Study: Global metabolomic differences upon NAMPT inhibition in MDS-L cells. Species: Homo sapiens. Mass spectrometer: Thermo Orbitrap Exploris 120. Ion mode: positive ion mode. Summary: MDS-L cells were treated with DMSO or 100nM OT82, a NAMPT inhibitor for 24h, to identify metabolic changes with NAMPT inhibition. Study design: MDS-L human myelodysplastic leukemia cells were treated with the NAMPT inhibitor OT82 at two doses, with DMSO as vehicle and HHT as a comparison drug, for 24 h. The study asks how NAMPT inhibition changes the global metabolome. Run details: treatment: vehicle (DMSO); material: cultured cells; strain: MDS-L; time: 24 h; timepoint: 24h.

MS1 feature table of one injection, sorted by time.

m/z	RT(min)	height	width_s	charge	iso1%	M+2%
424.158	2.05	4.1e4	4	-	-	-
407.756	2.05	2.5e5	11	-	-	-
405.285	2.05	1.5e5	2	-	-	-
235.130	2.05	1.3e5	2	-	-	-
405.225	2.05	7.2e4	8	-	-	-
363.214	2.05	6.7e4	3	-	-	-
449.251	2.05	5.3e4	5	-	-	-
395.204	2.06	4.5e5	2	1	20	-
300.290	2.06	4.1e5	2	1	20	-
282.279	2.06	1.0e5	1	-	-	-
341.157	2.06	9.6e4	4	-	-	-
832.585	2.06	9.0e4	11	1	39	-
418.280	2.06	7.7e4	2	-	-	-
199.169	2.06	7.0e4	1	-	-	-
785.590	2.06	6.9e4	11	-	-	-
155.993	2.06	6.0e4	3	-	-	-
755.541	2.06	5.7e4	5	-	-	-
181.159	2.06	5.3e4	2	-	-	-
396.163	2.06	4.3e4	2	-	-	-
381.243	2.06	4.1e4	2	-	-	-
746.511	2.06	3.3e4	2	-	-	-
270.316	2.06	9.0e4	2	-	-	-
348.326	2.06	8.7e4	3	-	-	-
451.230	2.06	6.1e4	9	-	-	-
347.219	2.06	6.1e4	2	-	-	-
463.230	2.06	5.8e4	7	-	-	-
316.248	2.06	5.8e4	3	-	-	-
321.203	2.06	5.6e4	3	-	-	-
314.233	2.06	5.2e4	1	-	-	-
157.122	2.06	4.5e4	5	-	-	-
425.251	2.06	4.4e4	2	-	-	-
475.230	2.06	4.2e4	4	-	-	-
722.513	2.06	3.9e4	1	-	-	-
442.280	2.06	3.5e4	3	-	-	-
374.290	2.06	3.5e4	1	-	-	-
113.071	2.07	2.3e5	1	-	-	-
211.133	2.07	1.7e5	4	-	-	-
257.172	2.07	1.6e5	2	-	-	-
347.183	2.07	7.5e4	4	-	-	-
247.178	2.07	6.4e4	1	-	-	-
410.179	2.07	5.3e4	4	-	-	-
235.190	2.07	5.1e4	2	-	-	-
302.196	2.07	5.0e4	1	-	-	-
370.259	2.07	4.7e4	2	-	-	-
307.188	2.07	3.9e4	4	-	-	-
463.266	2.07	3.8e4	3	-	-	-
149.023	2.07	3.8e4	1	-	-	-
398.254	2.07	3.5e4	2	-	-	-
385.183	2.07	1.4e5	2	-	-	-
374.327	2.07	1.3e5	2	-	-	-
136.022	2.07	1.2e5	3	-	-	-
465.210	2.07	1.1e5	4	-	-	-
349.199	2.07	1.0e5	6	-	-	-
291.156	2.07	6.2e4	4	-	-	-
239.128	2.07	4.1e4	1	-	-	-
225.196	2.07	4.0e4	1	-	-	-
372.311	2.07	4.5e5	1	1	18	-
316.321	2.07	3.3e5	2	1	21	-
312.290	2.07	2.0e5	2	-	-	-
158.964	2.07	1.6e5	4	-	-	-
90.008	2.07	1.3e5	1	-	-	-
447.235	2.07	5.1e4	3	-	-	-
362.853	2.07	3.8e4	2	-	-	-
322.259	2.07	3.8e4	4	-	-	-
265.177	2.08	7.2e4	3	-	-	-
746.571	2.08	1.8e5	12	-	-	-
77.999	2.08	1.8e5	4	-	-	-
223.169	2.08	1.4e5	2	-	-	-
112.528	2.08	1.2e5	17	-	-	-
352.898	2.08	1.1e5	6	-	-	-
332.316	2.08	1.0e5	2	-	-	-
498.902	2.08	8.5e4	5	-	-	-
269.211	2.08	8.5e4	4	-	-	-
397.184	2.08	8.2e4	2	-	-	-
183.988	2.08	7.9e4	2	-	-	-
272.222	2.08	6.9e4	3	-	-	-
342.278	2.08	6.5e4	4	-	-	-
309.204	2.08	6.3e4	4	-	-	-
500.379	2.08	5.1e4	2	-	-	-
747.610	2.08	4.7e4	10	-	-	-
383.259	2.08	4.3e4	8	-	-	-
212.237	2.09	4.3e5	2	1	16	-
732.555	2.09	3.7e5	12	1	48	-
724.528	2.09	2.7e5	9	-	-	-
88.509	2.09	2.0e5	16	-	-	-
408.258	2.09	1.9e5	5	-	-	-
242.284	2.09	1.4e5	3	-	-	-
152.995	2.09	1.4e5	5	-	-	-
781.557	2.09	1.4e5	5	-	-	-
68.993	2.09	1.4e5	15	-	-	-
218.920	2.09	1.2e5	6	-	-	-
175.148	2.09	1.2e5	2	-	-	-
134.097	2.09	1.1e5	2	-	-	-
718.539	2.09	1.1e5	8	-	-	-
769.557	2.09	9.6e4	9	-	-	-
772.586	2.09	9.3e4	9	-	-	-
108.023	2.09	8.7e4	14	-	-	-
433.219	2.09	8.6e4	8	-	-	-
80.948	2.09	8.5e4	6	-	-	-
404.264	2.09	8.4e4	8	-	-	-
689.560	2.09	8.3e4	9	-	-	-
155.994	2.09	8.2e4	6	-	-	-
249.146	2.09	8.0e4	4	-	-	-
238.907	2.09	7.6e4	6	-	-	-
273.298	2.09	6.7e4	1	-	-	-
792.590	2.09	6.6e4	8	-	-	-
391.284	2.09	6.6e4	13	-	-	-
102.092	2.09	6.1e4	5	-	-	-
337.163	2.09	6.0e4	2	-	-	-
696.497	2.09	5.2e4	6	-	-	-
477.209	2.09	5.2e4	8	-	-	-
138.995	2.09	4.8e4	1	-	-	-
738.542	2.09	4.3e4	2	-	-	-
556.860	2.09	4.0e4	4	-	-	-
101.071	2.09	2.2e5	2	-	-	-
191.164	2.09	1.9e5	2	-	-	-
211.169	2.09	1.8e5	2	-	-	-
750.544	2.09	1.8e5	3	-	-	-
675.544	2.09	1.6e5	11	-	-	-
193.159	2.09	1.6e5	2	-	-	-
809.587	2.09	1.4e5	8	-	-	-
806.569	2.09	1.3e5	10	1	54	-
420.764	2.09	1.2e5	10	2	69	-
704.523	2.09	1.2e5	12	1	68	-
338.306	2.09	1.1e5	2	-	-	-
744.555	2.09	1.1e5	9	-	-	-
391.209	2.09	9.6e4	9	-	-	-
266.152	2.09	9.3e4	2	-	-	-
74.060	2.09	8.9e4	3	-	-	-
263.162	2.09	8.1e4	5	-	-	-
757.558	2.09	6.2e4	7	-	-	-
281.248	2.09	6.2e4	2	-	-	-
461.215	2.09	5.3e4	6	-	-	-
424.194	2.09	5.0e4	4	-	-	-
130.905	2.09	4.6e4	8	-	-	-
281.172	2.09	4.6e4	4	-	-	-
255.232	2.09	4.3e4	5	-	-	-
255.159	2.10	3.2e5	2	-	-	-
273.254	2.10	2.0e5	3	-	-	-
416.352	2.10	1.9e5	2	-	-	-
139.112	2.10	1.6e5	2	-	-	-
69.070	2.10	1.3e5	3	-	-	-
752.559	2.10	1.1e5	8	1	41	-
115.112	2.10	9.1e4	1	-	-	-
794.606	2.10	7.8e4	5	-	-	-
82.048	2.10	7.0e4	3	-	-	-
508.857	2.10	7.0e4	5	-	-	-
337.235	2.10	6.8e4	9	-	-	-
766.539	2.10	6.5e4	11	-	-	-
706.538	2.10	6.5e4	2	-	-	-
488.873	2.10	6.4e4	6	-	-	-
735.574	2.10	6.1e4	9	-	-	-
187.126	2.10	5.9e4	2	-	-	-
361.198	2.10	5.9e4	6	-	-	-
702.563	2.10	5.5e4	2	-	-	-
119.030	2.10	3.3e4	3	-	-	-
398.327	2.10	4.1e5	2	-	-	-
409.220	2.10	2.2e5	2	1	30	-
810.602	2.10	2.0e5	10	1	48	-
294.865	2.10	1.1e5	8	-	-	-
224.989	2.10	8.1e4	13	-	-	-
722.513	2.10	6.2e4	3	-	-	-
505.277	2.10	6.2e4	3	-	-	-
461.251	2.10	5.5e4	3	-	-	-
465.246	2.10	5.3e4	2	-	-	-
783.571	2.11	2.9e5	9	-	-	-
111.522	2.11	2.4e5	4	-	-	-
177.164	2.11	1.9e5	1	-	-	-
768.554	2.11	1.7e5	10	-	-	-
784.586	2.11	1.6e5	11	-	-	-
754.537	2.11	1.4e5	11	1	53	-
725.532	2.11	1.3e5	15	-	-	-
227.125	2.11	1.3e5	2	-	-	-
766.575	2.11	1.2e5	11	-	-	-
768.590	2.11	9.8e4	12	-	-	-
371.358	2.11	8.9e4	4	-	-	-
751.547	2.11	7.4e4	2	-	-	-
116.524	2.11	6.0e4	1	-	-	-
463.230	2.11	5.5e4	2	-	-	-
449.251	2.11	5.5e4	4	-	-	-
477.246	2.11	5.3e4	9	-	-	-
381.243	2.11	4.5e4	3	-	-	-
299.306	2.11	4.2e4	2	-	-	-
283.263	2.11	3.4e4	2	-	-	-
295.227	2.11	3.6e5	2	-	-	-
808.584	2.11	2.5e5	4	-	-	-
348.326	2.11	1.6e5	2	-	-	-
780.553	2.11	1.6e5	12	-	-	-
195.174	2.11	1.4e5	2	-	-	-
502.302	2.11	1.3e5	1	-	-	-
171.138	2.11	1.2e5	5	-	-	-
730.539	2.11	1.2e5	13	-	-	-
112.520	2.11	1.1e5	1	-	-	-
397.325	2.11	1.0e5	11	-	-	-
199.180	2.11	9.1e4	19	-	-	-
151.075	2.11	8.5e4	1	-	-	-
185.154	2.11	8.2e4	2	-	-	-
360.362	2.11	8.2e4	8	-	-	-
449.295	2.11	7.8e4	4	-	-	-
69.045	2.11	7.0e4	4	-	-	-
